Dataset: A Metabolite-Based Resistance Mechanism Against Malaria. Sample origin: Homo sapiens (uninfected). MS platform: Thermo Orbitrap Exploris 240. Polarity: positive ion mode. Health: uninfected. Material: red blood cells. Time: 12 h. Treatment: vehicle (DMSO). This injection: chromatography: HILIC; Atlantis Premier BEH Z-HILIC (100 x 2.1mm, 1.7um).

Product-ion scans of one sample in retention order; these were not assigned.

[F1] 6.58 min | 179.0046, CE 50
179.0050, 100.00
80.0717, 55.47
51.6575, 55.27
51.5991, 54.83
125.4499, 53.96
63.6179, 51.46
57.1834, 49.19

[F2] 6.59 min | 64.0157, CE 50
48.7282, 100.00
48.5965, 85.94
46.2792, 84.08
46.5513, 83.11
46.1709, 80.03

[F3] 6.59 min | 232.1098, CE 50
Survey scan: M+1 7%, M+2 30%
232.1098, 100.00
95.0171, 8.69
75.6472, 8.50
60.6411, 7.69

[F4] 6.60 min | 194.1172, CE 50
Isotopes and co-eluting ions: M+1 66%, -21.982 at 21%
135.0442, 100.00
194.1174, 58.74
58.0650, 38.33
107.0490, 31.88
57.0892, 6.60

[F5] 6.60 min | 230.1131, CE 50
70.0653, 100.00
143.0897, 77.52
142.0869, 66.46
60.0807, 51.38
59.0730, 40.39
71.0688, 35.65
58.0650, 29.41

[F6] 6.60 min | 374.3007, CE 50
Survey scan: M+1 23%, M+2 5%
326.4768, 100.00
72.6305, 93.60
50.8668, 86.72
70.5081, 85.94
96.4587, 83.20
56.7443, 82.96
103.8609, 77.83

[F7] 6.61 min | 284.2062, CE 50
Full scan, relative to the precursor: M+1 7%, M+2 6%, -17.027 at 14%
276.3017, 100.00
102.2037, 97.07
259.0997, 93.65
91.3455, 89.84
58.5689, 87.06

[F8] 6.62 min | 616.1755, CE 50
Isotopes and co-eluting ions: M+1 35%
616.1761, 100.00
557.1633, 92.87
498.1499, 79.88
497.1408, 66.94
483.1252, 16.13
347.0641, 9.08
482.1147, 8.70
404.2112, 8.48

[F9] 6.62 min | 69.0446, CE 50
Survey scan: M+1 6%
69.0449, 100.00
45.7870, 16.91
56.8915, 16.20
56.4616, 14.53
50.7753, 14.29

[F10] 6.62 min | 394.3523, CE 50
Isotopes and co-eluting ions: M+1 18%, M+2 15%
323.2542, 100.00
230.0601, 89.36
88.9689, 85.50
389.0797, 79.83
104.0584, 75.83
79.8802, 72.56

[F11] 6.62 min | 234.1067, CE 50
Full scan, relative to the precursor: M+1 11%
234.1067, 100.00
98.3350, 20.95
74.9655, 19.93

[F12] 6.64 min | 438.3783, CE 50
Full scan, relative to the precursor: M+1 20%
89.0594, 100.00
135.3919, 63.77
52.6398, 57.76
395.9188, 57.52
355.9712, 54.54
224.2879, 52.73
68.1265, 50.63

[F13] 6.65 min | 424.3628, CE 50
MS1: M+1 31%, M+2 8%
174.1374, 100.00
418.6799, 91.11
248.2890, 89.21
419.4013, 88.43
159.0685, 87.99
324.6920, 79.39

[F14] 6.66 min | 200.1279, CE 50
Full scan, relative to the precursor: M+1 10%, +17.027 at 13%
200.1279, 100.00

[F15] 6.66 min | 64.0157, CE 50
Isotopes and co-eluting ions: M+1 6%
62.3389, 100.00

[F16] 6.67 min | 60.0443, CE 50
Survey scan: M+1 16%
60.0443, 100.00
43.0178, 39.23
42.0337, 1.92

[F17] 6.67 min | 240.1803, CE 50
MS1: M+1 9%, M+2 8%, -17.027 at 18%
173.3605, 100.00
145.6530, 99.56
170.4794, 98.14
60.2108, 95.70
162.3931, 94.73
108.3988, 93.16
54.4297, 89.89
110.8608, 89.84
58.1351, 89.26

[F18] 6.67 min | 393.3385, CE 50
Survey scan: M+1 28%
322.2512, 100.00
250.1585, 35.86
251.1686, 25.00
52.0786, 20.57
279.2020, 19.06

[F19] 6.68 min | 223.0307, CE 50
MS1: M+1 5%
223.0299, 100.00
163.0092, 83.50
82.7110, 48.90
93.9951, 44.29

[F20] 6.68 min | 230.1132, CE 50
70.0653, 100.00
60.0808, 75.00
143.0899, 56.29
230.1135, 41.38
58.0652, 35.87
59.0730, 34.35
71.0684, 33.92
171.0413, 31.38

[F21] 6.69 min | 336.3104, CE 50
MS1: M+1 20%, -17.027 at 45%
113.0881, 100.00
55.0800, 94.78
62.9093, 91.75
173.9021, 90.23

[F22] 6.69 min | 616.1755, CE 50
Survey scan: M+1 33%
616.1779, 100.00
557.1653, 93.75
498.1512, 93.12
497.1412, 58.54
483.1273, 14.03
482.1253, 10.91
468.1067, 9.65
250.1234, 8.63
590.2054, 8.13
161.9035, 7.83

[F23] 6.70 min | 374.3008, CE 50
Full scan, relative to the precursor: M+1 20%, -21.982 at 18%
311.2413, 100.00
193.7861, 89.45
56.5729, 88.48

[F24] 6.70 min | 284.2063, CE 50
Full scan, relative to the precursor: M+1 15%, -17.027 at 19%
174.7554, 100.00
152.1847, 84.23
64.0345, 79.54

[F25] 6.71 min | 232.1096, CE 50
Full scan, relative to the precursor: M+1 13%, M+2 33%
232.1096, 100.00
103.0352, 6.27
85.1226, 6.26
111.7530, 6.19

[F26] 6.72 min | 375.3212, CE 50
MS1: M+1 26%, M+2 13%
101.5842, 100.00
352.4504, 99.66
71.2943, 97.36
160.4550, 96.63
111.1216, 92.77
150.8372, 92.43
53.5898, 91.55

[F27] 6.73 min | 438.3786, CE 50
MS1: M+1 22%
89.3066, 100.00
396.3676, 93.70
356.6026, 77.49

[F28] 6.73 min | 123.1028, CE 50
76.0941, 100.00
59.0677, 12.73
80.0494, 12.51

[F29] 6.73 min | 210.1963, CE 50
110.5931, 100.00
51.0843, 97.61
59.2653, 95.85
49.0114, 90.28
66.1536, 87.21
94.7280, 86.52
77.5248, 84.42

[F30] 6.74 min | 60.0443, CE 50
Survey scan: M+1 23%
60.0444, 100.00
43.0178, 40.26
42.0338, 2.73

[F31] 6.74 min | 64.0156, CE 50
50.5436, 100.00

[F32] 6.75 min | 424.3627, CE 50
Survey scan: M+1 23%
95.2531, 100.00
105.5477, 99.66
109.8699, 91.16
77.3064, 87.11
230.7166, 86.77
90.8205, 85.69
77.3719, 83.89

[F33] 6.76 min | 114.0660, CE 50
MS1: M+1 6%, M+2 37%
44.0494, 100.00
114.0660, 94.43
72.0807, 17.76
43.0179, 7.93

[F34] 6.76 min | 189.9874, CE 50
62.4530, 100.00
110.7738, 93.21
64.1478, 92.87
82.6850, 86.72
85.8322, 83.59
93.0835, 81.93
88.2902, 79.05

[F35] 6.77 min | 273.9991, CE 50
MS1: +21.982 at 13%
158.9733, 100.00
134.7782, 92.58
94.0041, 88.28
102.7716, 83.94

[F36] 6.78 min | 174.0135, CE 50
130.6238, 100.00
88.7438, 85.17
75.2722, 83.19
132.0214, 81.02

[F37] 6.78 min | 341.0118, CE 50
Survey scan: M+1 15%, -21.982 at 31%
232.5944, 100.00
109.6218, 99.71
129.6134, 98.24
267.5251, 97.41
92.0685, 95.26
303.6972, 92.87
254.1849, 91.65
84.5393, 84.13
51.4904, 82.96

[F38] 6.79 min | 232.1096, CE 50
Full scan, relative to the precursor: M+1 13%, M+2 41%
232.1100, 100.00
55.4907, 29.39
86.1770, 24.66
150.9393, 23.61
51.4612, 23.56
111.8210, 23.35
131.5493, 22.66
125.8960, 22.34

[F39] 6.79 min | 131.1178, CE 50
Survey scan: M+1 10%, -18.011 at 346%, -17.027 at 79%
131.1176, 100.00
131.1624, 25.85

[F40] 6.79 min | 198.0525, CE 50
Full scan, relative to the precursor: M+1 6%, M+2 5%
198.0539, 100.00
46.4033, 40.97
